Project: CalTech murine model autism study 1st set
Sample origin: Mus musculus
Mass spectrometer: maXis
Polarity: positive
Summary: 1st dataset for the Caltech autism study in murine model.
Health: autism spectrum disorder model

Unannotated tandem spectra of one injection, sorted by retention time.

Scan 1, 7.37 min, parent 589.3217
- very strong [> 70 %]: 184.072; 401.217
- strong [30–70 %]: 227.127; 553.302; 568.336; 570.353; 571.318; 586.362
- medium [10–30 %]: 104.078; 104.107; 128.021; 171.102; 185.079; 212.057; 213.110; 235.078; 245.126; 257.121; 310.227; 323.184; 327.135; 346.150; 368.168; 383.202; 402.222; 415.231; 416.226; 418.229; 479.844; 495.196; 535.280; 539.046; 559.591; 571.365; 582.810; 586.321

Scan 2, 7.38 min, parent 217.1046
- very strong [> 70 %]: 217.106
- weak [≤ 10 %]: 83.087; 98.972; 104.054; 105.036; 125.019; 131.029; 133.920; 133.963; 134.024; 134.992; 135.925; 151.973; 159.006; 170.050; 175.966; 175.990; 177.022; 182.008

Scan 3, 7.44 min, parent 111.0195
- very strong [> 70 %]: 87.002; 88.002; 99.014
- strong [30–70 %]: 77.994; 78.999; 79.018; 91.008; 96.009; 97.008; 106.010; 108.042; 111.019
- medium [10–30 %]: 96.042; 109.014

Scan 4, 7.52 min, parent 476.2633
- very strong [> 70 %]: 119.085; 415.212
- strong [30–70 %]: 476.264
- medium [10–30 %]: 135.080; 281.138; 416.219
- weak [≤ 10 %]: 108.090; 123.026; 123.114; 129.050; 133.055; 136.082; 150.063; 177.112; 179.130; 184.072; 199.938; 229.984; 236.956; 263.120; 271.054; 290.803; 360.658; 364.963; 367.145; 374.073; 410.022; 414.704; 415.151; 428.681; 433.151; 433.246; 434.684; 437.187; 459.308; 474.174

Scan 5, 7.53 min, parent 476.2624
- very strong [> 70 %]: 119.085; 415.209
- strong [30–70 %]: 135.081; 476.259
- medium [10–30 %]: 416.216
- weak [≤ 10 %]: 117.073; 118.080; 120.072; 120.090; 129.051; 147.069; 184.072; 215.935; 223.151; 227.015; 227.166; 231.036; 241.191; 246.044; 253.192; 255.043; 281.126; 284.060; 299.207; 383.204; 406.061; 406.201; 414.996; 416.186; 434.182; 435.246; 437.186; 456.862; 466.258; 473.204; 474.724

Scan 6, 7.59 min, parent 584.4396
- very strong [> 70 %]: 584.443
- medium [10–30 %]: 129.102; 184.075; 186.123; 253.129
- weak [≤ 10 %]: 104.101; 123.115; 130.107; 135.004; 145.059; 199.073; 227.124; 239.115; 243.145; 260.194; 262.206; 299.154; 317.220; 327.114; 345.148; 349.370; 384.007; 454.357; 462.863; 469.192; 471.360; 478.526; 491.982; 510.769; 530.178; 536.249; 566.326; 568.344; 569.346; 570.352; 581.306

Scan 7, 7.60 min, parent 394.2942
- very strong [> 70 %]: 394.297
- medium [10–30 %]: 85.027
- weak [≤ 10 %]: 79.055; 80.945; 81.066; 96.086; 107.083; 109.102; 115.035; 124.955; 135.125; 137.062; 151.149; 162.108; 187.113; 191.136; 201.091; 209.075; 215.178; 222.873; 233.120; 233.192; 237.108; 275.188; 281.074; 282.128; 286.113; 300.921; 312.225; 321.058; 333.198; 351.152; 354.042; 371.260; 379.317; 392.300

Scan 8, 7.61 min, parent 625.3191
- very strong [> 70 %]: 625.316
- medium [10–30 %]: 622.014
- weak [≤ 10 %]: 86.095; 164.998; 184.075; 211.090; 214.012; 240.994; 261.233; 269.946; 360.956; 371.275; 383.194; 384.943; 424.935; 430.187; 437.172; 437.220; 438.215; 458.286; 468.463; 476.193; 495.994; 513.043; 519.228; 523.907; 535.721; 547.012; 555.848; 570.791; 579.241; 587.344; 596.701; 597.767; 622.329; 622.753

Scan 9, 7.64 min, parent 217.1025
- very strong [> 70 %]: 217.103
- medium [10–30 %]: 197.107; 214.934
- weak [≤ 10 %]: 138.962; 162.954; 176.019; 176.110; 179.035; 181.100; 184.017; 192.977; 194.001; 200.099

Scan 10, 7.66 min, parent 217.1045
- very strong [> 70 %]: 217.105
- medium [10–30 %]: 135.925; 148.008; 151.050; 151.940; 153.019; 157.985; 174.992; 190.091; 194.986
- weak [≤ 10 %]: 80.949; 86.093; 100.992; 128.003; 133.923; 140.000; 177.057; 181.118; 192.974; 205.145

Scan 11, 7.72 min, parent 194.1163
- very strong [> 70 %]: 194.118
- medium [10–30 %]: 89.053; 95.081; 135.045; 169.989
- weak [≤ 10 %]: 133.930; 135.088; 135.984; 138.142; 145.047; 152.085; 152.942; 154.966; 158.001; 158.131; 161.081; 167.072; 177.127

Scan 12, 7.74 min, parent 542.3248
- very strong [> 70 %]: 184.072
- strong [30–70 %]: 542.325
- weak [≤ 10 %]: 86.096; 124.998; 146.983; 166.064; 184.036; 185.075; 186.079; 359.258; 411.025; 452.972; 523.356; 540.288

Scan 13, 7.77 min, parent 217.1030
- very strong [> 70 %]: 217.105
- medium [10–30 %]: 80.946; 176.953; 185.103; 194.986
- weak [≤ 10 %]: 86.970; 98.978; 115.961; 116.106; 122.106; 133.956; 140.003; 150.951; 153.941; 155.104; 158.996; 169.046; 174.909; 176.029; 182.938; 191.013; 192.911; 193.019

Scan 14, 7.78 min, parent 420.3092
- very strong [> 70 %]: 420.310
- weak [≤ 10 %]: 81.072; 85.009; 85.023; 93.071; 103.037; 107.086; 121.098; 123.081; 129.101; 130.058; 135.116; 139.040; 144.102; 169.102; 184.073; 186.016; 189.022; 205.024; 235.909; 257.138; 258.804; 265.856; 276.011; 307.153; 321.990; 350.121; 351.117; 374.079; 374.170; 379.038; 389.187; 391.186; 401.045; 401.918; 418.217

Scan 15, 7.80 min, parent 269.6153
- very strong [> 70 %]: 236.085
- strong [30–70 %]: 136.928; 227.083; 245.099
- medium [10–30 %]: 82.948; 88.037; 109.100; 112.991; 115.104; 115.964; 118.919; 135.084; 139.096; 141.020; 144.135; 149.094; 151.111; 154.926; 154.940; 155.004; 158.935; 159.046; 163.063; 171.064; 192.956; 210.969; 211.064; 222.054; 224.018; 227.002; 232.095; 239.148; 244.222; 244.883; 247.039; 247.118

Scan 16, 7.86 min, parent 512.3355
- very strong [> 70 %]: 184.073; 512.336
- medium [10–30 %]: 104.105; 124.999; 509.337
- weak [≤ 10 %]: 84.079; 86.097; 105.103; 116.079; 123.119; 135.001; 141.070; 146.983; 166.060; 175.000; 185.069; 258.106; 283.087; 287.685; 311.257; 386.986; 401.171; 413.438; 424.081; 434.199; 438.928; 440.175; 442.177; 444.907; 469.240; 482.276; 485.689; 485.959; 494.338; 495.663; 510.346

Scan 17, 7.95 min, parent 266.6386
- very strong [> 70 %]: 112.990
- strong [30–70 %]: 87.047; 118.918; 121.068; 121.102; 127.042; 135.078; 136.932; 139.028; 148.989; 149.009; 163.024; 169.053; 172.109; 180.956; 188.078; 192.956; 240.102; 244.934; 254.994; 258.134; 259.960
- medium [10–30 %]: 109.098; 113.994; 131.000; 162.947; 184.073; 184.884; 209.234; 210.967

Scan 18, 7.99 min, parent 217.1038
- very strong [> 70 %]: 217.103
- medium [10–30 %]: 176.094
- weak [≤ 10 %]: 123.890; 133.979; 135.932; 143.984; 172.916; 174.966; 189.093; 194.111; 195.030; 197.967; 206.124; 210.886

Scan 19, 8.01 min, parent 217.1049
- very strong [> 70 %]: 217.102
- medium [10–30 %]: 176.978
- weak [≤ 10 %]: 98.988; 103.041; 133.928; 134.962; 150.981; 151.977; 181.009; 203.109

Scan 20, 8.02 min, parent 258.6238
- very strong [> 70 %]: 154.938
- strong [30–70 %]: 136.930; 174.811
- medium [10–30 %]: 117.959; 118.913; 131.001; 132.958; 145.101; 156.891; 158.896; 159.096; 174.945; 184.081; 186.098; 186.990; 187.923; 192.952; 194.972; 203.057; 215.993; 233.887; 235.045; 235.989; 240.267; 245.893
- weak [≤ 10 %]: 191.022

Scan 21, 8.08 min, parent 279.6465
- very strong [> 70 %]: 240.098
- strong [30–70 %]: 124.998; 192.954
- medium [10–30 %]: 104.109; 118.920; 131.002; 136.928; 162.945; 184.075; 210.086; 241.105
- weak [≤ 10 %]: 81.068; 82.071; 107.052; 145.096; 158.037; 172.951; 181.023; 198.968; 210.965; 212.093; 250.108; 271.145

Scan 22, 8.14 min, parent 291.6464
- very strong [> 70 %]: 184.073
- strong [30–70 %]: 104.105; 105.066; 109.098; 119.088; 124.998; 128.060; 153.018; 162.984; 167.977; 171.984; 174.897; 175.075; 180.956; 183.072; 192.920; 196.951; 198.968; 200.915; 233.156; 240.034; 240.097; 241.084; 249.145; 249.184; 262.107; 283.139; 286.958
- medium [10–30 %]: 181.119; 250.149; 250.986

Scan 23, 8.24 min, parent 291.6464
- very strong [> 70 %]: 104.103; 136.934; 184.071
- strong [30–70 %]: 79.053; 88.039; 113.990; 149.037; 154.941; 158.040; 180.953; 192.954; 222.017; 229.976; 240.100; 283.148
- medium [10–30 %]: 82.937; 86.094; 95.086; 107.089; 111.119; 112.992; 118.918; 131.000; 161.125; 162.944; 185.075; 198.966; 208.007; 217.073; 228.977; 236.987; 255.135; 288.067

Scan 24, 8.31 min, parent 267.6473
- very strong [> 70 %]: 184.074; 240.099
- strong [30–70 %]: 124.996
- medium [10–30 %]: 86.096; 112.988; 162.945; 180.956; 241.100
- weak [≤ 10 %]: 112.014; 118.914; 130.067; 136.928; 154.946; 158.039; 187.983; 198.120; 207.007; 210.085; 226.252; 228.983; 240.027; 258.040; 266.113

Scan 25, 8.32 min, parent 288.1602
- very strong [> 70 %]: 184.073; 240.097; 277.154
- strong [30–70 %]: 268.151
- medium [10–30 %]: 112.990; 118.917; 124.998; 158.039; 162.945; 166.057; 210.093
- weak [≤ 10 %]: 85.100; 130.024; 135.921; 136.924; 165.089; 182.896; 199.938; 211.060; 223.007; 240.230; 253.906; 256.130; 268.837; 270.088

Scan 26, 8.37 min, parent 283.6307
- very strong [> 70 %]: 136.933
- strong [30–70 %]: 83.076; 118.917; 154.942; 190.960; 209.083; 210.968; 228.982; 235.090; 259.898; 269.095; 276.862
- medium [10–30 %]: 83.021; 140.987; 149.058; 151.031; 173.135; 179.976; 192.951; 200.872; 210.884; 211.059; 233.081; 243.139; 261.894

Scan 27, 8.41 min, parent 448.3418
- very strong [> 70 %]: 448.341
- medium [10–30 %]: 85.027; 446.326
- weak [≤ 10 %]: 86.030; 93.067; 95.082; 109.099; 110.105; 115.052; 123.113; 135.120; 144.101; 149.128; 163.145; 176.942; 177.163; 179.049; 184.072; 203.144; 203.182; 244.998; 280.126; 337.214; 337.267; 355.904; 368.120; 381.100; 387.153; 400.299; 406.937; 412.327; 431.192; 431.707; 438.701; 445.247; 446.542

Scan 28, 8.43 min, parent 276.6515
- very strong [> 70 %]: 109.097; 196.933; 226.095; 239.237; 240.072; 275.106
- strong [30–70 %]: 86.093; 112.990; 117.072; 141.161; 157.080; 157.158; 158.035; 168.080; 174.931; 180.956; 182.932; 184.070; 195.934; 199.149; 205.089; 210.971; 237.000; 240.094; 256.000; 268.149; 272.989; 274.959; 275.139

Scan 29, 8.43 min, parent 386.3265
- very strong [> 70 %]: 386.328
- medium [10–30 %]: 85.029
- weak [≤ 10 %]: 81.058; 86.093; 117.092; 124.997; 142.021; 147.112; 154.941; 155.157; 177.847; 192.892; 225.218; 226.219; 239.237; 240.145; 240.984; 252.884; 265.114; 266.884; 277.124; 280.169; 281.129; 283.928; 288.842; 299.141; 304.344; 310.931; 323.020; 327.234; 327.261; 328.255; 332.124; 356.856; 375.214; 384.237

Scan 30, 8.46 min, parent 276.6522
- very strong [> 70 %]: 81.073; 112.991; 159.114; 256.001; 269.146
- strong [30–70 %]: 86.105; 102.086; 104.105; 109.843; 118.924; 133.099; 154.939; 166.936; 173.994; 184.081; 191.973; 195.922; 206.848; 206.928; 215.035; 229.108; 255.110; 258.019; 259.002; 261.002; 268.148

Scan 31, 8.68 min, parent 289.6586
- very strong [> 70 %]: 184.072; 240.099
- medium [10–30 %]: 95.084; 104.105; 118.918; 124.999; 126.008; 135.123; 158.034; 166.063; 170.910; 178.219; 188.923; 196.928; 237.993; 239.995; 241.102; 246.101; 252.953; 253.087; 255.998; 256.029; 280.140; 281.150
- weak [≤ 10 %]: 146.957; 152.983; 176.038; 206.933; 232.025; 237.116; 241.913; 247.239; 270.998; 279.133; 283.957; 284.027

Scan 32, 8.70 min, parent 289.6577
- very strong [> 70 %]: 240.098
- strong [30–70 %]: 81.068; 95.082; 106.046; 121.102; 181.023; 244.946; 270.016; 288.139
- medium [10–30 %]: 82.062; 88.041; 97.099; 121.024; 139.114; 162.970; 181.932; 184.071; 193.051; 207.060; 212.148; 223.092; 236.981; 240.014; 257.949; 269.167; 270.164; 279.145; 279.854; 280.134; 281.122

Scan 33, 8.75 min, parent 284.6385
- very strong [> 70 %]: 136.932
- strong [30–70 %]: 118.919; 137.105; 263.141
- medium [10–30 %]: 118.895; 119.928; 145.960; 148.084; 164.933; 173.063; 184.069; 188.857; 192.957; 193.025; 194.974; 207.051; 212.198; 214.038; 220.863; 228.973; 229.977; 232.972; 242.287; 255.082; 261.896; 267.138; 269.157
- weak [≤ 10 %]: 214.954

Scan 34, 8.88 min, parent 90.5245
- very strong [> 70 %]: 87.004
- medium [10–30 %]: 78.997
- weak [≤ 10 %]: 77.994; 89.010

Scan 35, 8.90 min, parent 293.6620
- very strong [> 70 %]: 104.106
- strong [30–70 %]: 81.067; 91.118; 135.922; 175.042; 252.146
- medium [10–30 %]: 86.093; 112.989; 132.009; 133.057; 149.129; 163.952; 175.146; 189.162; 190.933; 192.950; 198.966; 199.077; 210.972; 213.042; 213.947; 235.047; 235.087; 242.881; 250.935; 267.975; 270.964; 272.982; 276.148; 284.165; 292.119

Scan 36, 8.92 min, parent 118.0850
- very strong [> 70 %]: 118.086
- medium [10–30 %]: 104.941

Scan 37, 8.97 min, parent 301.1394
- very strong [> 70 %]: 301.140
- medium [10–30 %]: 129.103; 139.110; 161.994; 176.065; 191.141; 221.196; 235.155; 262.119; 273.156; 277.081; 278.012; 293.135; 299.182
- weak [≤ 10 %]: 136.932; 152.116; 154.029; 172.077; 173.981; 184.884; 184.939; 194.862; 212.238; 223.022; 232.990; 237.937; 258.933; 259.086; 260.902; 261.036; 276.890; 279.060; 280.049; 283.177; 297.052

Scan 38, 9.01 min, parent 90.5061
- very strong [> 70 %]: 87.003
- strong [30–70 %]: 88.001
- medium [10–30 %]: 77.007; 78.000; 79.016; 84.000

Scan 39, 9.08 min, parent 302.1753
- very strong [> 70 %]: 184.072
- strong [30–70 %]: 118.922; 240.099; 282.161; 291.168
- medium [10–30 %]: 105.109; 124.998; 130.028; 137.056; 139.034; 156.159; 162.945; 166.062; 181.026; 182.022; 219.025; 221.166; 230.988; 240.021; 240.063; 241.105; 257.981; 270.164; 272.891; 281.169; 282.247; 283.167; 294.978; 296.050; 300.161
- weak [≤ 10 %]: 185.073; 203.974; 216.974

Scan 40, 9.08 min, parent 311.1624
- very strong [> 70 %]: 240.099
- medium [10–30 %]: 125.000; 158.023; 177.029; 184.072; 241.103; 309.166
- weak [≤ 10 %]: 81.070; 140.008; 156.994; 157.019; 159.030; 162.909; 174.029; 174.991; 183.212; 206.924; 208.926; 209.116; 210.075; 213.957; 223.054; 256.009; 259.018; 260.007; 261.049; 271.159; 281.827; 282.162; 284.031; 285.964; 287.958; 289.141; 291.182
